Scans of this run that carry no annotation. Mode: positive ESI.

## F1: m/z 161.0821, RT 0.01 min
mass;Intensity
54.034;127
67.030;60
68.050;356
69.045;57
79.029;139
91.023;31
92.050;65
93.045;643
95.061;175
96.045;273
108.056;73
111.055;43
119.060;222
120.056;865
121.064;317
134.071;207
161.082;1000

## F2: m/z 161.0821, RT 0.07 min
mass;Intensity
52.019;32
54.035;205
66.034;31
67.030;38
68.050;377
69.045;46
79.030;136
92.050;136
93.045;767
94.053;52
95.061;205
96.045;269
108.056;44
111.055;57
119.060;206
120.056;937
121.064;330
134.072;201
161.082;1000

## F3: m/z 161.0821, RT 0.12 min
mass;Intensity
54.035;195
67.030;69
68.050;354
69.045;80
79.030;73
87.946;35
92.050;68
93.045;672
95.061;225
96.045;276
108.056;31
111.056;108
119.061;176
119.085;33
120.056;964
121.064;330
131.876;33
134.071;215
161.082;1000

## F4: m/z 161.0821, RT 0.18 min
mass;Intensity
54.035;96
67.030;49
68.050;348
79.030;101
92.050;82
93.045;553
95.061;212
96.045;217
103.013;51
108.056;53
111.055;60
119.061;111
120.056;639
121.064;300
134.071;112
144.056;46
161.082;1000

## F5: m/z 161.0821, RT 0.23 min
mass;Intensity
54.035;93
67.030;61
68.050;389
79.030;147
92.050;173
93.045;636
95.061;178
96.045;272
108.056;41
111.055;65
115.946;41
119.060;243
120.056;837
121.064;261
134.071;146
136.051;52
161.082;1000

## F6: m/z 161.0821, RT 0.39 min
mass;Intensity
53.994;42
54.034;89
64.995;348
66.034;52
68.050;443
79.029;111
93.045;701
95.061;248
96.045;265
111.055;73
119.061;78
120.056;798
121.063;303
134.071;113
161.082;1000

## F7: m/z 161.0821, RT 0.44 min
mass;Intensity
53.981;31
54.035;155
66.035;39
67.030;53
68.050;343
69.045;39
79.030;200
92.050;53
93.045;624
94.053;35
95.061;172
96.045;237
107.061;44
108.056;49
111.055;81
119.061;174
120.056;672
121.064;286
134.072;199
136.050;44
146.058;51
161.082;1000

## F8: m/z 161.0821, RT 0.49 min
mass;Intensity
54.034;152
66.034;41
68.050;373
69.045;63
79.030;73
92.050;119
93.045;701
94.053;37
95.061;201
96.045;292
105.045;45
107.060;43
108.056;43
111.055;124
119.061;217
120.056;925
121.064;316
134.071;137
136.050;34
144.055;29
161.082;1000

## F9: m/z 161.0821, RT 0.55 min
mass;Intensity
54.035;98
68.050;386
69.045;150
79.030;173
92.050;90
93.018;41
93.045;726
95.061;237
96.045;304
105.070;40
107.061;53
111.056;156
119.060;217
120.056;917
121.064;362
122.856;38
134.071;264
136.051;56
161.082;1000

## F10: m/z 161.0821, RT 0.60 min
mass;Intensity
54.035;84
66.034;54
67.030;93
68.050;348
93.045;633
95.061;178
96.045;227
105.045;54
111.055;77
119.061;114
120.056;731
121.063;226
134.071;206
161.082;1000

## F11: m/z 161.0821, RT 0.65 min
mass;Intensity
54.034;205
67.030;60
68.050;377
79.029;182
92.050;53
93.045;639
95.061;193
96.044;284
97.004;42
108.056;69
111.055;49
119.061;222
120.056;1000
121.064;348
133.051;37
134.071;197
157.825;34
161.082;944

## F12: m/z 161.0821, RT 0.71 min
mass;Intensity
54.035;135
57.045;37
58.018;28
64.936;98
64.940;160
67.030;34
68.050;301
69.045;43
76.069;29
77.109;32
79.030;114
92.050;71
93.045;564
94.040;38
95.061;174
96.045;175
108.056;47
111.056;39
119.060;189
120.056;677
121.064;274
134.071;175
144.056;37
161.082;1000

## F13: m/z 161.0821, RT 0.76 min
mass;Intensity
54.035;146
66.034;44
67.029;44
68.050;377
69.045;51
79.030;135
92.050;68
93.045;574
95.061;229
96.045;217
108.056;49
119.061;173
120.056;889
121.064;283
134.071;255
136.051;40
161.082;1000

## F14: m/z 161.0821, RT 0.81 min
mass;Intensity
54.034;67
66.034;40
67.029;85
68.050;254
69.045;59
79.029;178
80.037;30
81.070;29
92.050;58
93.045;467
95.060;126
96.044;147
105.045;29
105.070;113
107.060;55
108.055;49
111.055;68
119.060;118
119.085;100
120.055;758
121.063;323
133.063;31
133.101;59
134.071;172
135.066;41
136.050;31
138.066;31
161.082;1000

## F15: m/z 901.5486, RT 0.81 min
mass;Intensity
69.069;40
473.192;43
499.211;262
500.210;39
501.233;42
517.222;253
518.226;49
527.206;60
529.222;232
530.225;36
535.233;51
545.216;1000
546.220;154
555.201;75
563.225;42
573.211;286
574.214;47
605.237;122

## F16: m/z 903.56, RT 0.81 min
mass;Intensity
69.070;70
472.222;49
485.233;87
499.210;187
500.216;283
501.226;85
502.237;49
503.245;54
515.246;83
517.221;154
518.225;237
519.230;85
528.209;64
529.221;170
530.225;232
531.236;309
536.237;64
545.216;532
546.220;1000
547.223;317
556.204;76
559.232;108
573.211;153
574.214;306
575.216;97
605.237;63
606.239;116
607.243;57

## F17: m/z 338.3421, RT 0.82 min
mass;Intensity
55.055;89
57.071;257
60.045;1000
66.065;72
66.068;70
69.070;427
71.086;286
72.045;262
81.070;63
83.086;399
85.102;77
95.086;58
97.102;283
111.117;301
121.101;54
125.132;49
296.332;199
336.092;41
338.342;158

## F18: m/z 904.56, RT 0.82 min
mass;Intensity
476.261;158
485.234;325
486.234;132
499.213;123
500.217;301
501.223;257
502.224;79
503.246;153
504.254;130
515.246;342
516.251;164
517.221;113
518.227;253
519.231;232
529.219;146
530.227;244
531.238;1000
532.242;469
545.218;345
546.222;944
547.225;959
548.228;213
559.234;338
560.237;188
574.216;248
575.219;255
606.241;96
607.247;125

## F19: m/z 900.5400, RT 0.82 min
mass;Intensity
69.070;42
471.218;31
473.192;43
499.213;246
501.234;44
516.216;30
517.224;290
527.208;52
529.224;238
535.235;61
545.218;1000
555.202;78
561.213;70
562.219;41
563.229;43
573.213;268
577.245;31
605.239;125

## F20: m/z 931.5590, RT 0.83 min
mass;Intensity
69.071;35
493.223;80
494.231;35
507.240;34
515.210;34
517.225;86
533.220;34
537.253;60
538.259;36
551.229;76
561.214;80
565.245;1000
566.252;578
567.256;63
575.226;34
593.240;124
607.254;39
621.235;30
625.267;35

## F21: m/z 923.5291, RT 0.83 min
mass;Intensity
523.211;37
551.206;1000
552.209;159
569.217;68
585.211;52
586.219;39
595.196;225
596.199;38
601.243;51
627.221;42
645.232;77

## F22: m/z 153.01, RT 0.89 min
mass;Intensity
61.011;322
62.015;66
63.007;341
70.942;102
71.930;127
72.938;195
79.022;514
90.948;100
93.956;52
101.014;356
104.931;52
109.011;681
111.969;195
114.003;102
118.016;124
122.942;255
123.008;1000
125.060;51
129.979;60
130.966;126
132.014;49
134.956;89
137.929;114
139.000;49
140.946;63
141.016;169
148.977;155
150.951;128

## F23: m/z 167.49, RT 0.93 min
mass;Intensity
61.011;215
62.019;70
62.991;163
71.930;117
72.938;105
78.014;304
79.022;619
81.018;43
89.940;66
90.948;162
102.948;43
107.951;40
114.986;77
115.984;87
116.909;173
123.992;75
124.990;48
134.920;1000
134.956;105
139.000;47
141.016;51
143.967;51
144.988;45
149.943;35
150.951;154
152.930;323
152.965;37
157.011;333

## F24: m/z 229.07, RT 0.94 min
mass;Intensity
61.011;739
120.941;38
150.951;1000
151.952;30
167.003;31
168.961;381
180.944;37
198.953;32
229.069;217

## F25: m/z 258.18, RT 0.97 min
mass;Intensity
96.081;152
100.076;46
111.044;51
114.092;1000
128.071;129
131.118;79
134.956;254
135.957;132
136.952;123
149.060;62
150.951;208
151.953;117
152.950;115
152.967;103
153.968;56
154.965;67
168.962;54
170.959;42
178.946;111
179.948;115
180.943;58
182.944;35
196.957;76
197.958;66
197.975;38
198.953;40
206.117;83
224.128;87

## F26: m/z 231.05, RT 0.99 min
mass;Intensity
61.011;55
69.034;31
85.980;1000
114.092;189
131.118;37
148.970;62
231.048;196

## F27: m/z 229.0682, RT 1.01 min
mass;Intensity
61.011;736
79.022;35
105.073;32
120.941;43
150.951;1000
168.961;258
180.944;60
186.935;33
198.954;34
224.983;32
229.068;167

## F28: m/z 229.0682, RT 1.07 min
mass;Intensity
58.069;61
61.011;1000
65.899;94
65.902;146
88.076;85
146.145;83
150.951;958
168.962;424

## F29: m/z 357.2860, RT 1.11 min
mass;Intensity
96.081;157
113.108;48
114.091;956
131.118;340
209.165;237
226.192;93
227.175;1000
228.179;39
244.202;497
322.249;113
339.276;114
340.259;335
357.286;483

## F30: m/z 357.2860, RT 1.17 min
mass;Intensity
61.011;48
96.081;122
113.107;39
114.091;865
131.118;339
209.165;271
226.191;54
227.175;1000
244.201;516
322.249;110
339.276;170
340.259;352
357.286;526

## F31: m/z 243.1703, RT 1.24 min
mass;Intensity
85.065;386
113.060;280
114.092;1000
131.118;134

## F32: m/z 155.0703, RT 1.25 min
mass;Intensity
72.938;143
90.948;47
95.050;269
111.044;31
113.964;267
123.044;1000
124.052;230
131.974;67
132.958;63
139.039;121
140.047;67
141.055;31
150.969;49
155.070;551

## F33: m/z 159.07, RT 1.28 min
mass;Intensity
55.935;824
57.034;291
70.958;70
72.938;154
73.945;69
78.997;43
88.969;125
89.940;77
90.948;211
97.008;82
105.935;38
106.992;188
107.951;169
113.964;83
114.972;113
117.055;39
117.935;67
117.959;43
121.008;43
125.003;208
125.961;107
128.951;1000
132.958;128
135.945;531
139.018;53
146.961;300
150.969;106
153.956;188

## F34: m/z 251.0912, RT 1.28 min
mass;Intensity
55.019;177
133.065;32
145.064;34
146.073;60
151.075;146
161.060;46
162.068;81
165.091;91
174.067;119
177.091;198
178.062;42
179.070;110
189.055;68
190.062;90
191.070;1000
192.074;53
193.086;114
203.070;48
204.078;269
205.086;234
220.073;46
221.081;56
233.081;435
234.083;32
251.092;33

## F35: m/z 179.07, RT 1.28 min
mass;Intensity
61.011;132
63.996;48
72.938;59
79.022;149
89.940;39
90.948;66
121.065;61
134.956;757
136.052;130
148.052;118
149.024;32
150.951;629
151.075;1000
152.078;48
152.967;245
157.011;35
164.047;210
168.961;118
179.070;575

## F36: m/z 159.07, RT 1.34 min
mass;Intensity
55.935;872
57.034;49
70.958;57
72.938;151
73.945;81
78.997;40
88.969;146
89.940;58
90.948;199
97.008;91
105.935;38
106.992;183
107.951;160
113.964;77
114.972;115
117.935;71
117.960;40
125.003;247
125.961;118
128.951;1000
135.945;538
146.961;376
153.956;219

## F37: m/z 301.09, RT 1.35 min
mass;Intensity
62.019;1000
95.072;34
150.951;51
151.958;68
161.943;64
179.954;131
223.943;185
235.870;32
241.069;60
272.696;34

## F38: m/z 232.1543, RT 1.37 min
mass;Intensity
55.055;50
69.070;33
83.050;42
96.081;51
101.060;41
111.044;34
114.092;1000
115.076;36
115.095;35
132.102;193
214.144;267

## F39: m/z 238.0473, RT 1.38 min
mass;Intensity
55.935;13
61.011;25
68.935;15
89.060;31
152.111;15
192.962;113
193.881;17
193.963;13
224.031;18
238.047;1000

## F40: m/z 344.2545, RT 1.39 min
mass;Intensity
89.060;66
96.081;68
114.091;1000
131.118;190
214.143;34
227.175;375
228.159;123
244.201;116
326.243;184
327.227;133

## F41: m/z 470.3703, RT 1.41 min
mass;Intensity
64.027;79
96.081;219
113.107;75
114.091;1000
115.095;34
131.118;224
209.165;479
210.149;37
210.169;30
226.191;230
227.175;906
228.159;160
228.179;62
244.202;469
245.205;46
322.249;389
339.275;130
340.259;435
341.261;44
357.286;604
358.288;52
435.330;55
452.359;200
453.343;296
454.347;39
470.370;561

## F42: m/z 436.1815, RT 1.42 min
mass;Intensity
57.034;184
63.959;329
63.963;240
69.034;646
85.029;562
87.044;794
97.029;858
115.039;1000
125.060;42
127.039;58
133.049;523
145.049;63
149.023;64
150.076;35
156.873;32
171.057;30
238.804;36

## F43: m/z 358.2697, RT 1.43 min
mass;Intensity
96.081;96
114.091;1000
131.118;73
132.102;92
209.165;90
227.175;435
228.159;509
245.186;204
322.248;35
340.259;78
341.242;105
358.270;135

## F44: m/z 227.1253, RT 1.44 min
mass;Intensity
96.081;16
100.112;165
109.064;12
114.091;71
135.044;20
137.060;47
139.009;19
139.075;97
151.075;15
152.046;42
153.054;18
155.070;17
163.039;18
165.006;13
166.063;117
167.004;89
167.070;381
168.074;15
178.062;276
181.050;14
181.086;91
183.064;19
195.065;45
196.073;23
209.081;90
209.165;17
210.083;17
227.125;1000

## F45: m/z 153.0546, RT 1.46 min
mass;Intensity
95.013;40
110.036;365
111.045;40
125.060;1000
139.039;147
153.054;425

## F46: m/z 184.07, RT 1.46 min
mass;Intensity
110.036;56
125.060;479
139.039;32
153.055;1000
154.062;352
169.049;183
170.057;66

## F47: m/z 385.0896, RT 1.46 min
mass;Intensity
61.904;347
102.092;1000
114.091;538
131.990;473
221.044;452
303.155;555

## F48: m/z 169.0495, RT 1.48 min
mass;Intensity
61.011;100
65.048;42
68.998;32
72.938;36
79.022;89
81.034;284
81.070;35
90.948;50
95.049;42
109.029;939
109.065;34
111.044;61
123.044;32
126.031;243
127.039;121
134.920;207
141.055;1000
150.951;53
151.050;79
152.931;55
155.034;275
169.049;441

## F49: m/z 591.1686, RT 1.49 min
mass;Intensity
185.042;53
446.016;26
531.981;33
591.168;1000

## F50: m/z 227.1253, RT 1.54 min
mass;Intensity
100.112;32
114.091;18
132.067;13
139.008;20
142.951;16
165.006;32
167.004;87
167.071;60
203.939;24
227.125;1000

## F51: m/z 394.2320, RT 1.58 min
mass;Intensity
266.184;298
394.231;1000

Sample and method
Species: Euphorbiaceae
Acquired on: Q-Exactive Plus
Preparation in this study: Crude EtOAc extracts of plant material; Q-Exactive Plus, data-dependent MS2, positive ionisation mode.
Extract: ethyl acetate
Material: plant crude extract
Method: Q-Exactive Plus, ddMS2, positive mode
Setting: New Caledonia
Data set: New Caledonian Euphorbiaceae part1
